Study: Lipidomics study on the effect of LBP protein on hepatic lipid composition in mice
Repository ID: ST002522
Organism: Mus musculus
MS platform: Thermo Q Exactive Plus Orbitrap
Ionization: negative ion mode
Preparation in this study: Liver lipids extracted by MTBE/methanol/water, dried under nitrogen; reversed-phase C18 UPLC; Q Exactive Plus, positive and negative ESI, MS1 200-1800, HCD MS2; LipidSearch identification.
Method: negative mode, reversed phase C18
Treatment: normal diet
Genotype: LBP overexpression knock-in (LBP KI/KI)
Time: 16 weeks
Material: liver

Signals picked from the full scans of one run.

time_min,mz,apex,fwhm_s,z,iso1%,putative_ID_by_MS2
13.81,446.903,4.3e5,172,-,-,
13.83,248.959,9.4e5,241,-,-,
13.87,666.600,1.1e7,7,1,45,C41H80NO5-
13.87,748.507,1.0e7,8,1,44,
13.87,656.572,5.5e6,7,1,44,
13.87,462.875,3.6e5,173,-,-,
13.92,856.684,9.1e5,7,1,63,
13.92,846.654,3.7e5,5,1,50,
13.99,774.523,1.8e6,5,1,46,
13.99,692.616,9.7e5,7,1,48,
13.99,682.587,5.8e5,7,-,-,
14.10,452.920,8.9e5,170,-,-,
14.10,520.907,6.5e5,105,1,10,
14.10,514.890,4.2e5,170,-,-,
14.12,316.946,1.2e6,173,-,-,
14.12,384.933,8.4e5,173,-,-,
14.12,394.888,7.1e5,243,-,-,
14.17,776.538,4.6e5,7,1,43,
14.17,694.632,3.8e5,7,1,45,
14.21,762.523,9.4e5,7,1,47,
14.21,680.616,5.8e5,7,1,48,C42H82NO5-
14.21,670.588,3.6e5,7,1,47,
14.23,750.523,8.5e5,6,1,39,
14.23,668.616,3.9e5,6,1,39,
14.30,588.895,4.2e5,107,-,-,
14.33,794.549,4.3e5,7,1,46,
14.37,762.523,4.8e6,7,1,45,
14.37,680.616,3.3e6,7,1,45,C42H82NO5-
14.37,670.588,1.8e6,7,1,42,
14.37,697.606,6.7e5,7,1,41,
14.83,776.538,1.1e7,7,1,47,
14.83,694.631,1.1e7,5,1,50,C43H84NO5-
14.83,684.603,5.3e6,5,1,47,
14.83,711.622,1.9e6,5,1,49,
14.95,794.618,7.7e5,7,1,63,
15.09,790.554,4.7e5,5,-,-,
15.09,708.647,3.5e5,5,1,44,C44H86NO5-
15.13,778.554,4.6e5,7,1,51,
15.13,696.647,4.3e5,7,1,44,C43H86NO5-
15.22,790.554,4.2e5,6,1,55,
15.33,1421.941,1.5e6,7,1,87,
15.33,1443.922,5.0e5,7,1,83,
15.40,1447.956,8.8e6,7,1,91,
15.40,1469.938,2.0e6,7,1,88,
15.40,231.930,1.2e6,11,-,-,
15.40,352.705,8.5e5,8,-,-,
15.40,354.702,8.1e5,8,1,12,
15.40,444.640,6.4e5,10,-,-,
15.40,262.767,6.0e5,8,-,-,
15.40,1537.926,5.9e5,7,1,93,
15.40,260.770,5.6e5,7,-,-,
15.40,252.776,4.8e5,7,-,-,
15.40,446.637,4.0e5,10,1,15,
15.50,1473.971,8.4e5,7,1,72,
15.64,520.907,3.7e5,18,1,10,
15.70,1423.956,6.8e5,8,1,86,
15.75,1449.971,3.8e6,7,1,93,
15.75,1471.953,1.1e6,7,1,91,
15.75,262.767,4.3e5,10,-,-,
15.75,260.770,3.9e5,8,-,-,
15.77,352.705,6.9e5,7,-,-,
15.77,444.640,6.9e5,7,-,-,
15.77,354.702,5.9e5,7,-,-,
15.77,446.637,4.0e5,7,1,13,
15.77,356.700,3.7e5,7,-,-,
15.79,1475.985,5.9e5,8,1,97,
16.05,1451.987,1.1e6,8,1,83,
16.05,1473.968,3.6e5,8,1,103,
16.21,452.920,5.5e5,60,-,-,
16.45,276.797,3.3e6,33,-,-,
16.45,262.878,6.9e5,19,-,-,
16.77,293.174,5.4e5,240,1,21,C17H25O4-
17.32,354.702,8.0e5,11,1,8,
17.32,211.881,7.5e5,248,-,-,
17.32,262.878,5.1e5,7,-,-,
17.34,352.705,8.6e5,12,-,-,
17.57,444.640,2.2e6,9,-,-,
17.57,446.637,1.3e6,9,1,14,
17.89,262.767,3.9e5,201,-,-,
18.75,333.133,3.6e5,294,-,-,
18.88,265.146,2.6e6,196,-,-,
19.06,379.680,7.4e5,42,-,-,
19.06,471.615,7.1e5,44,-,-,
19.06,248.971,5.7e5,126,-,-,
19.06,492.106,5.5e5,118,1,29,
19.06,381.677,4.7e5,44,-,-,
19.06,563.550,4.1e5,45,-,-,
19.06,287.745,3.6e5,63,-,-,
19.22,239.948,4.9e5,156,1,5,
19.25,249.976,1.7e6,231,-,-,
19.32,229.919,3.7e5,135,-,-,
19.88,235.924,9.5e5,260,-,-,
19.99,448.636,6.2e5,50,-,-,
20.02,446.637,8.3e5,49,-,-,
20.08,444.640,1.5e6,50,-,-,
20.29,380.712,1.3e6,23,-,-,
20.29,349.872,5.7e5,27,-,-,
20.36,299.917,4.8e5,90,-,-,
20.40,588.688,6.2e5,17,-,-,
20.40,586.686,4.0e5,8,-,-,
